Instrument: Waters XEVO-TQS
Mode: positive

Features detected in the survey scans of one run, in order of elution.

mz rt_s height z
140.218 50 7.4e6 -
158.790 50 2.7e6 -
155.972 50 2.2e6 -
214.887 50 1.6e6 -
204.897 50 1.5e6 -
336.999 50 1.5e6 -
159.302 52 1.2e6 -
138.681 54 2.2e6 -
215.207 54 1.8e6 -
117.675 54 1.5e6 -
205.281 54 1.4e6 -
158.918 54 1.4e6 -
59.779 56 5.5e7 -
59.651 56 4.6e7 -
59.587 56 3.8e7 -
60.484 56 6.5e6 -
60.868 56 6.5e6 -
61.124 56 5.8e6 -
61.188 56 5.4e6 -
175.952 56 3.3e6 -
175.696 56 2.6e6 -
176.400 56 2.4e6 -
138.809 56 2.3e6 -
118.060 56 2.0e6 -
143.612 56 1.7e6 -
73.741 56 1.4e6 -
60.100 58 5.7e7 -
60.164 58 5.1e7 -
60.228 58 4.7e7 -
60.292 58 4.5e7 -
60.356 58 3.6e7 -
59.075 58 2.1e7 -
59.395 58 1.9e7 -
59.459 58 1.9e7 -
58.691 58 1.6e7 -
60.420 58 1.5e7 -
60.996 58 8.5e6 -
60.676 58 7.5e6 -
61.317 58 4.9e6 -
60.548 58 4.8e6 -
176.016 58 3.6e6 -
176.721 58 3.2e6 -
173.647 58 3.0e6 -
87.191 58 2.8e6 -
87.255 58 2.6e6 -
218.921 58 2.4e6 -
217.769 58 2.3e6 -
87.383 58 2.0e6 -
180.307 58 2.0e6 -
118.380 58 1.7e6 -
174.223 58 1.5e6 -
204.961 58 1.4e6 -
177.553 58 1.3e6 -
59.908 60 5.5e7 -
59.139 60 2.3e7 -
58.947 60 1.8e7 -
58.627 60 1.5e7 -
158.149 60 7.6e6 -
60.932 60 6.2e6 -
158.405 60 5.6e6 -
60.612 60 4.9e6 -
175.824 60 3.2e6 -
175.760 60 3.2e6 -
142.587 60 3.0e6 -
142.651 60 2.8e6 -
55.809 60 2.7e6 -
55.681 60 2.4e6 -
198.493 60 2.2e6 -
218.153 60 2.1e6 -
56.321 60 2.1e6 -
117.867 60 2.0e6 -
149.632 60 1.9e6 -
175.504 60 1.9e6 -
55.745 60 1.9e6 -
56.257 60 1.9e6 -
86.742 60 1.9e6 -
157.317 60 1.6e6 -
171.085 60 1.6e6 -
117.803 60 1.5e6 -
74.254 60 1.5e6 -
74.126 60 1.2e6 -
59.203 62 2.1e7 -
58.883 62 2.0e7 -
58.819 62 1.9e7 -
59.267 62 1.9e7 -
59.331 62 1.8e7 -
58.755 62 1.8e7 -
58.499 62 9.7e6 -
181.395 62 9.5e6 -
60.804 62 7.5e6 -
61.060 62 6.7e6 -
60.740 62 5.7e6 -
199.198 62 5.6e6 -
61.253 62 4.8e6 -
175.888 62 3.9e6 -
176.208 62 3.4e6 -
128.626 62 3.2e6 -
142.715 62 3.1e6 -
150.272 62 3.0e6 -
176.592 62 2.9e6 -
